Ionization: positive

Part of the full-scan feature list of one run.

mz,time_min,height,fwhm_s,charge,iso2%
217.113,16.79,1.9e1,4,-,-
558.505,16.79,1.4e1,7,-,-
639.532,16.79,6.5e0,6,-,-
605.580,16.80,3.1e1,11,-,-
602.570,16.80,2.9e1,3,-,-
182.193,16.80,2.7e1,3,-,-
591.580,16.80,2.7e1,5,-,-
621.610,16.80,2.5e1,9,-,-
549.517,16.80,1.8e1,7,-,-
259.154,16.80,1.5e1,5,-,-
726.699,16.80,1.2e1,6,-,-
304.969,16.80,7.1e0,7,-,-
622.627,16.81,4.5e1,2,1,-
541.126,16.81,4.5e1,5,-,-
618.601,16.81,3.9e1,14,-,-
562.540,16.81,3.0e1,16,-,-
686.661,16.81,1.9e1,4,-,-
355.285,16.81,1.7e1,4,-,-
736.784,16.81,8.1e0,5,-,-
636.641,16.82,4.2e1,9,-,-
676.665,16.82,3.2e1,5,-,-
575.531,16.82,2.5e1,3,-,-
105.958,16.82,1.1e1,7,-,-
147.936,16.82,9.1e0,5,-,-
112.119,16.82,7.6e0,4,-,-
591.564,16.83,2.2e1,5,-,-
102.073,16.83,1.8e1,3,-,-
747.750,16.83,6.1e0,3,-,-
578.568,16.84,4.6e1,13,-,-
540.557,16.84,3.0e1,3,-,-
551.542,16.84,2.4e1,6,-,-
581.597,16.84,2.2e1,5,-,-
927.255,16.84,1.1e1,5,-,-
167.039,16.84,9.1e0,4,-,-
236.971,16.84,8.1e0,4,-,-
273.175,16.85,4.5e1,4,-,-
663.643,16.85,2.1e1,4,-,-
359.244,16.85,1.6e1,4,-,-
170.100,16.85,1.4e1,4,-,-
662.651,16.85,3.6e1,9,-,-
217.109,16.85,2.4e1,6,-,-
561.509,16.85,1.8e1,6,-,-
100.084,16.85,8.1e0,4,-,-
650.651,16.86,4.0e1,5,-,-
719.727,16.86,9.1e0,5,-,-
606.595,16.87,4.1e1,5,-,-
636.630,16.87,3.5e1,3,-,-
552.543,16.87,3.5e1,3,-,-
537.511,16.87,2.3e1,5,-,-
436.375,16.87,1.3e1,4,-,-
506.479,16.87,1.2e1,4,-,-
495.476,16.87,9.1e0,3,-,-
618.594,16.88,3.6e1,4,-,-
686.647,16.88,2.5e1,3,-,-
672.639,16.88,2.1e1,4,-,-
547.500,16.88,1.7e1,4,-,-
615.559,16.88,1.3e1,5,-,-
664.674,16.89,3.3e1,11,-,-
656.620,16.89,2.0e1,3,-,-
586.537,16.89,1.6e1,5,-,-
487.384,16.89,1.5e1,9,-,-
634.616,16.90,4.7e1,4,-,-
563.517,16.90,2.3e1,4,-,-
690.672,16.90,2.2e1,5,-,-
704.703,16.90,2.1e1,9,-,-
229.152,16.90,1.7e1,7,-,-
643.596,16.90,1.4e1,3,-,-
738.683,16.90,9.1e0,8,-,-
768.727,16.90,8.4e0,6,-,-
675.571,16.90,8.1e0,3,-,-
552.556,16.90,4.1e1,3,-,-
554.571,16.90,3.3e1,10,-,-
182.196,16.90,3.0e1,6,-,-
637.643,16.90,2.6e1,3,-,-
718.707,16.90,1.5e1,7,-,-
699.664,16.90,1.1e1,6,-,-
536.521,16.91,3.0e1,6,-,-
560.515,16.91,2.8e1,6,-,-
574.543,16.91,2.6e1,7,-,-
546.504,16.91,2.5e1,4,-,-
579.557,16.91,2.5e1,4,-,-
714.701,16.91,1.3e1,6,-,-
630.599,16.92,3.4e1,12,1,-
565.551,16.92,2.5e1,8,-,-
600.542,16.92,2.4e1,10,-,-
282.222,16.92,8.1e0,3,-,-
604.583,16.93,4.6e1,17,-,-
562.528,16.93,3.4e1,5,-,-
551.533,16.93,2.1e1,5,-,-
345.252,16.93,7.1e0,5,-,-
606.602,16.94,3.9e1,4,-,-
393.307,16.94,2.7e1,5,-,-
674.655,16.94,2.6e1,5,-,-
561.518,16.94,2.2e1,9,-,-
583.604,16.94,2.1e1,6,-,-
572.509,16.94,1.9e1,3,-,-
589.563,16.94,1.8e1,6,-,-
496.476,16.94,1.8e1,4,-,-
608.614,16.95,4.4e1,8,-,-
563.548,16.95,2.4e1,5,-,-
